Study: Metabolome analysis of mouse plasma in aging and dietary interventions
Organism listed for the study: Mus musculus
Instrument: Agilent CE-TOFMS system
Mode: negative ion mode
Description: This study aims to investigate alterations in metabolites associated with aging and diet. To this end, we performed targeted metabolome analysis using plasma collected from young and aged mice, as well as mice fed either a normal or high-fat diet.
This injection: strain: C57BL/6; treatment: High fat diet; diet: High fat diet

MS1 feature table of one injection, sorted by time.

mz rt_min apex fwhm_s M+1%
124.040 13.47 1.6e3 6 -
61.400 13.48 2.0e3 5 -
61.536 13.50 1.9e3 6 -
92.132 13.51 8.2e3 6 -
118.964 13.51 1.8e3 6 -
106.025 13.51 1.8e3 7 -
92.190 13.53 3.9e3 6 -
121.201 13.54 2.3e3 7 -
117.946 13.54 1.5e3 3 -
120.791 13.57 3.1e3 8 -
199.967 13.57 1.6e3 4 -
92.610 13.57 1.4e3 9 -
696.033 13.57 1.4e3 8 -
59.922 13.58 8.2e3 8 -
60.148 13.58 7.2e3 4 -
152.059 13.58 1.6e3 11 -
61.888 13.60 1.4e3 4 -
92.147 13.61 7.8e3 4 -
92.246 13.61 3.1e3 7 -
118.666 13.61 2.1e3 5 -
118.426 13.63 2.1e3 5 -
60.129 13.64 8.8e3 4 -
60.342 13.64 5.2e3 5 -
118.609 13.64 1.9e3 7 -
120.881 13.66 2.7e3 5 -
134.044 13.66 2.6e3 80 -
121.246 13.66 2.4e3 10 -
137.047 13.66 2.1e3 213 -
121.624 13.66 1.7e3 7 -
194.983 13.66 1.7e3 5 -
92.537 13.66 1.6e3 5 -
118.122 13.67 2.0e3 6 -
58.971 13.68 4.5e3 11 -
58.731 13.68 4.4e3 5 -
61.774 13.68 1.5e3 7 -
61.655 13.69 1.7e3 7 -
106.025 13.69 1.7e3 7 -
57.035 13.71 3.3e3 3 -
60.754 13.71 3.0e3 6 -
62.023 13.71 2.3e3 9 -
60.166 13.72 7.0e3 5 -
101.023 13.72 6.7e3 3 -
60.600 13.72 3.8e3 5 -
60.681 13.72 3.4e3 7 -
194.988 13.72 1.6e3 18 -
118.280 13.73 2.0e3 6 -
187.039 13.76 8.1e3 13 -
121.547 13.76 1.8e3 5 -
61.618 13.76 1.6e3 6 -
710.049 13.77 5.9e3 15 18
186.045 13.77 2.5e3 6 -
59.891 13.78 8.3e3 5 -
181.063 13.79 1.8e3 11 -
121.714 13.79 1.6e3 7 -
120.242 13.80 6.0e3 5 -
120.542 13.80 4.0e3 11 -
62.140 13.80 1.3e3 5 -
60.202 13.81 6.2e3 5 -
60.727 13.82 3.0e3 5 -
118.704 13.82 1.8e3 5 -
58.941 13.83 4.5e3 3 -
135.032 13.83 3.0e3 17 -
85.030 13.83 1.4e3 9 -
92.643 13.83 1.4e3 7 -
123.987 13.84 1.7e3 9 -
121.945 13.84 1.4e3 6 -
91.031 13.86 3.9e3 11 -
121.848 13.86 1.6e3 6 -
106.021 13.86 1.4e3 5 -
60.382 13.87 4.8e3 9 -
60.745 13.88 3.0e3 7 -
61.792 13.88 1.4e3 4 -
60.355 13.89 5.0e3 9 -
92.537 13.89 1.6e3 4 -
92.191 13.91 3.7e3 5 -
92.257 13.92 3.2e3 4 -
62.028 13.92 2.4e3 9 -
60.121 13.93 9.0e3 13 -
92.582 13.93 1.4e3 4 -
59.950 13.96 7.5e3 13 -
58.642 13.96 4.0e3 8 -
60.926 13.96 2.6e3 5 -
58.454 13.96 1.5e3 4 -
60.718 13.97 3.1e3 7 -
124.035 13.97 1.8e3 10 -
152.059 13.97 1.7e3 11 -
60.256 13.98 5.9e3 6 -
61.418 13.98 1.9e3 7 -
121.143 13.99 3.0e3 5 -
120.561 14.00 3.8e3 5 -
61.536 14.00 1.7e3 6 -
121.457 14.01 1.9e3 10 -
119.974 14.02 7.1e3 5 -
60.256 14.02 5.9e3 6 -
60.491 14.02 4.1e3 7 -
118.653 14.02 1.8e3 8 -
121.701 14.02 1.6e3 6 -
60.166 14.03 6.9e3 13 -
62.094 14.03 1.4e3 4 -
134.043 14.05 2.5e3 19 -
58.793 14.06 4.1e3 5 -
121.535 14.06 1.9e3 6 -
61.728 14.06 1.6e3 7 -
118.932 14.07 1.9e3 7 -
118.888 14.07 1.7e3 9 -
59.936 14.09 8.1e3 7 -
123.989 14.09 2.0e3 7 -
682.030 14.09 1.8e3 15 -
62.066 14.10 1.4e3 4 -
92.190 14.11 4.0e3 7 -
62.099 14.11 1.4e3 9 -
91.036 14.12 1.7e3 3 -
60.148 14.13 7.2e3 5 -
121.457 14.13 2.0e3 7 -
94.991 14.13 1.6e3 32 -
120.243 14.15 5.9e3 6 -
120.281 14.15 5.7e3 8 -
121.502 14.15 1.8e3 8 -
194.988 14.15 1.5e3 9 -
60.491 14.16 4.5e3 5 -
60.926 14.16 2.6e3 6 -
121.637 14.16 1.7e3 7 -
122.037 14.17 2.8e3 5 -
61.573 14.17 1.7e3 4 -
120.350 14.18 5.1e3 5 -
61.263 14.18 2.3e3 6 -
118.691 14.18 1.7e3 8 -
152.059 14.18 1.4e3 9 -
121.971 14.18 1.4e3 3 -
120.274 14.19 5.6e3 9 -
118.122 14.19 2.0e3 4 -
106.021 14.19 1.7e3 7 -
150.048 14.19 1.4e3 27 -
683.012 14.20 1.3e3 49 -
137.047 14.21 1.8e3 30 -
123.990 14.22 1.9e3 4 -
61.746 14.22 1.5e3 3 -
92.314 14.23 2.6e3 6 -
194.988 14.23 1.8e3 6 -
60.718 14.26 3.1e3 5 -
61.090 14.26 3.0e3 3 -
61.559 14.26 1.8e3 7 -
120.843 14.27 2.9e3 7 -
180.087 14.27 1.5e3 600 -
60.700 14.28 3.1e3 5 -
92.599 14.28 1.4e3 5 -
123.993 14.31 2.0e3 17 -
124.035 14.31 1.8e3 19 -
60.166 14.32 7.5e3 38 -
120.575 14.32 3.9e3 4 -
120.984 14.32 2.5e3 5 -
61.226 14.32 2.3e3 4 -
60.849 14.35 2.9e3 7 -
118.084 14.35 2.1e3 5 -
150.043 14.36 1.4e3 9 -
59.904 14.37 8.5e3 5 -
60.781 14.37 3.2e3 5 -
60.645 14.38 3.5e3 15 -
60.618 14.38 3.5e3 5 -
121.252 14.38 2.4e3 8 -
121.779 14.38 1.6e3 11 -
60.129 14.39 9.0e3 7 -
121.227 14.39 2.4e3 5 -
75.980 14.39 2.0e3 78 -
152.059 14.39 1.6e3 24 -
120.587 14.40 3.8e3 4 -
121.278 14.40 2.3e3 6 -
121.457 14.40 2.0e3 7 -
194.988 14.40 1.5e3 10 -
92.576 14.41 1.4e3 7 -
60.184 14.42 7.0e3 61 -
58.820 14.42 4.3e3 4 -
120.824 14.42 2.9e3 5 -
62.030 14.42 2.6e3 6 -
123.990 14.42 1.8e3 5 -
194.983 14.42 1.6e3 11 -
120.268 14.44 6.0e3 5 -
58.838 14.44 4.2e3 7 -
152.064 14.45 1.5e3 11 -
77.024 14.45 1.4e3 58 -
60.391 14.46 4.8e3 5 -
61.090 14.46 3.2e3 15 -
121.329 14.47 2.2e3 6 -
120.210 14.48 6.5e3 6 -
60.627 14.48 3.5e3 7 -
118.084 14.48 2.2e3 5 -
118.856 14.48 1.6e3 7 -
121.945 14.48 1.5e3 7 -
61.856 14.48 1.4e3 7 -
120.632 14.49 3.5e3 5 -
115.038 14.49 2.8e3 11 -
123.993 14.49 1.9e3 7 -
58.758 14.50 4.3e3 9 -
60.754 14.50 3.2e3 5 -
61.217 14.50 2.4e3 5 -
121.445 14.52 1.9e3 5 -
118.742 14.52 1.7e3 6 -
75.983 14.52 1.4e3 9 -
120.173 14.54 7.7e3 6 -
60.473 14.54 4.2e3 5 -
123.989 14.58 1.9e3 6 -
61.541 14.58 1.8e3 5 -
120.306 14.59 5.3e3 7 -
94.990 14.59 1.5e3 19 -
60.112 14.60 8.9e3 6 -
92.130 14.60 7.6e3 5 -
92.162 14.60 4.5e3 5 -
61.272 14.60 2.2e3 11 -
120.644 14.62 3.8e3 5 -
121.810 14.62 1.5e3 7 -
89.028 14.64 2.3e3 5 -
121.368 14.65 2.1e3 6 -
121.176 14.66 2.5e3 7 -
103.005 14.67 1.8e3 99 -
155.004 14.69 1.9e3 34 -
124.035 14.69 1.9e3 20 -
62.117 14.69 1.4e3 8 -
61.154 14.70 2.5e3 7 -
58.722 14.71 4.1e3 5 -
120.920 14.71 2.7e3 4 -
121.394 14.71 2.1e3 11 -
60.854 14.72 2.8e3 3 -
106.025 14.74 1.9e3 73 -
118.654 14.74 1.9e3 8 -
152.064 14.75 1.7e3 4 -
75.983 14.76 1.7e3 4 -
120.830 14.77 2.9e3 7 -
121.137 14.78 3.0e3 4 -
120.952 14.78 2.6e3 9 -
61.472 14.78 1.9e3 11 -
60.184 14.79 6.7e3 8 -
60.148 14.80 7.2e3 5 -
60.166 14.81 7.0e3 8 -
187.006 14.81 3.5e3 8 -
194.988 14.81 1.7e3 14 -
92.308 14.82 2.6e3 5 -
92.162 14.84 4.6e3 11 -
60.627 14.85 3.4e3 8 -
120.664 14.85 3.4e3 5 -
120.702 14.85 3.3e3 7 -
124.040 14.85 1.8e3 5 -
137.047 14.87 2.0e3 100 -
60.854 14.88 2.9e3 9 -
58.506 14.88 2.6e3 7 -
122.041 14.89 3.2e3 5 -
118.128 14.89 2.1e3 7 -
61.299 14.90 2.3e3 5 -
118.882 14.90 1.6e3 5 -
120.887 14.91 2.9e3 5 -
121.317 14.91 2.3e3 3 -
120.305 14.92 5.8e3 6 -
118.413 14.92 2.0e3 5 -
91.034 14.92 1.7e3 15 -
123.993 14.94 2.2e3 13 -
61.354 14.94 2.0e3 7 -
121.893 14.94 1.4e3 4 -
62.094 14.94 1.4e3 6 -
92.131 14.95 8.0e3 12 -
60.184 14.95 6.7e3 6 -
134.047 14.96 2.2e3 13 -
121.746 14.96 1.6e3 7 -
94.992 14.96 1.4e3 9 -
134.043 14.97 2.6e3 39 -
124.035 14.97 1.9e3 14 -
121.265 14.98 2.4e3 8 -
121.380 14.98 2.2e3 6 -
103.009 14.98 1.5e3 14 -
60.396 14.99 4.6e3 7 -
120.542 14.99 4.1e3 8 -
103.040 15.00 4.9e3 17 -
61.199 15.00 2.5e3 5 -
61.308 15.00 2.1e3 6 -
61.600 15.00 1.7e3 9 -
92.582 15.00 1.4e3 5 -
58.918 15.01 4.1e3 7 -
75.983 15.01 1.7e3 9 -
152.064 15.01 1.6e3 5 -
682.023 15.04 2.0e3 63 -
194.983 15.04 1.6e3 9 -
77.999 15.05 2.6e3 6 -
77.023 15.05 1.4e3 6 -
121.355 15.06 2.0e3 5 -
121.560 15.06 1.8e3 7 -
122.131 15.06 1.4e3 6 -
120.856 15.08 2.8e3 5 -
118.933 15.08 1.9e3 6 -
106.021 15.08 1.9e3 13 -
61.112 15.09 3.1e3 9 -
121.220 15.09 2.3e3 5 -
121.393 15.09 2.0e3 6 -
60.251 15.11 6.1e3 8 -
60.166 15.13 7.1e3 14 -
120.594 15.13 3.6e3 8 -
60.736 15.14 3.4e3 5 -
120.984 15.14 2.5e3 5 -
134.044 15.14 2.5e3 18 -
121.746 15.14 1.7e3 9 -
120.172 15.15 8.1e3 11 -
60.184 15.16 6.9e3 15 -
118.192 15.16 2.3e3 5 -
118.223 15.16 2.2e3 5 -
118.375 15.16 2.0e3 5 -
61.522 15.16 1.7e3 7 -
61.117 15.17 2.7e3 5 -
116.037 15.18 1.6e3 9 -
60.537 15.19 3.9e3 7 -
77.999 15.19 2.8e3 13 -
92.291 15.19 2.6e3 4 -
60.963 15.19 2.5e3 7 -
124.035 15.19 1.7e3 4 -
121.285 15.20 2.3e3 3 -
73.031 15.20 1.5e3 188 -
94.990 15.20 1.4e3 11 -
62.135 15.20 1.4e3 6 -
129.053 15.21 6.1e3 9 16
60.364 15.21 4.9e3 7 -
121.650 15.21 1.7e3 6 -
121.778 15.21 1.5e3 5 -
61.806 15.23 1.6e3 7 -
92.268 15.24 3.0e3 11 -
118.704 15.24 1.7e3 6 -
120.281 15.25 5.7e3 6 -
207.085 15.25 3.8e3 8 24
92.196 15.25 3.7e3 5 -
60.690 15.25 3.2e3 8 -
61.258 15.25 2.3e3 7 -
61.422 15.25 2.0e3 8 -
118.933 15.25 1.9e3 4 -
61.399 15.25 1.9e3 11 -
152.997 15.25 1.6e3 9 -
121.804 15.25 1.5e3 4 -
121.881 15.25 1.5e3 8 -
61.783 15.25 1.5e3 6 -
92.313 15.26 2.6e3 8 -
152.064 15.26 1.4e3 9 -
122.138 15.26 1.3e3 5 -
120.721 15.27 3.5e3 5 -
194.988 15.27 1.7e3 4 -
122.099 15.27 1.4e3 7 -
92.263 15.28 3.1e3 8 -
62.032 15.29 2.4e3 5 -
61.472 15.29 1.8e3 5 -
120.357 15.30 5.1e3 6 -
58.941 15.30 4.6e3 9 -
61.109 15.30 3.0e3 5 -
59.869 15.31 8.7e3 5 -
60.383 15.31 4.7e3 5 -
94.016 15.31 3.8e3 60 -
131.036 15.31 1.6e3 9 -
61.728 15.31 1.5e3 6 -
144.995 15.33 1.7e3 21 -
61.308 15.34 2.1e3 3 -
118.539 15.34 1.9e3 6 -
121.560 15.34 1.8e3 7 -
58.465 15.35 1.8e3 5 -
212.001 15.36 2.1e3 11 -
118.514 15.36 2.1e3 5 -
58.691 15.37 4.0e3 5 -
106.021 15.37 1.8e3 6 -
123.994 15.37 1.7e3 7 -
94.992 15.37 1.3e3 21 -
60.166 15.38 7.0e3 5 -
120.907 15.38 2.6e3 6 -
61.409 15.41 1.9e3 5 -
89.027 15.43 1.8e3 9 -
124.035 15.43 1.8e3 21 -
194.988 15.44 1.9e3 7 -
118.964 15.45 1.9e3 5 -
152.063 15.47 1.8e3 7 -
120.332 15.48 5.2e3 9 -
118.387 15.48 2.2e3 5 -
92.403 15.48 2.0e3 4 -
118.921 15.48 1.9e3 7 -
123.993 15.49 1.9e3 6 -
61.861 15.49 1.4e3 6 -
58.829 15.52 4.4e3 9 -
60.482 15.52 4.3e3 7 -
120.984 15.52 2.5e3 5 -
118.933 15.52 1.8e3 8 -
152.059 15.52 1.5e3 6 -
60.166 15.54 7.1e3 4 -
120.446 15.54 4.6e3 4 -
58.941 15.54 4.6e3 6 -
58.967 15.54 4.6e3 7 -
120.510 15.54 4.0e3 3 -
60.681 15.54 3.3e3 4 -
132.029 15.54 2.3e3 9 -
92.162 15.55 6.5e3 4 -
60.473 15.55 4.2e3 5 -
120.370 15.56 4.9e3 5 -
61.094 15.56 3.1e3 4 -
194.983 15.56 1.7e3 7 -
119.911 15.57 7.9e3 8 -
92.130 15.59 8.2e3 7 -
152.064 15.59 1.6e3 4 -
61.911 15.60 1.4e3 7 -
60.206 15.62 6.4e3 5 -
194.989 15.62 1.7e3 11 -
120.408 15.63 4.9e3 13 -
60.817 15.63 2.9e3 5 -
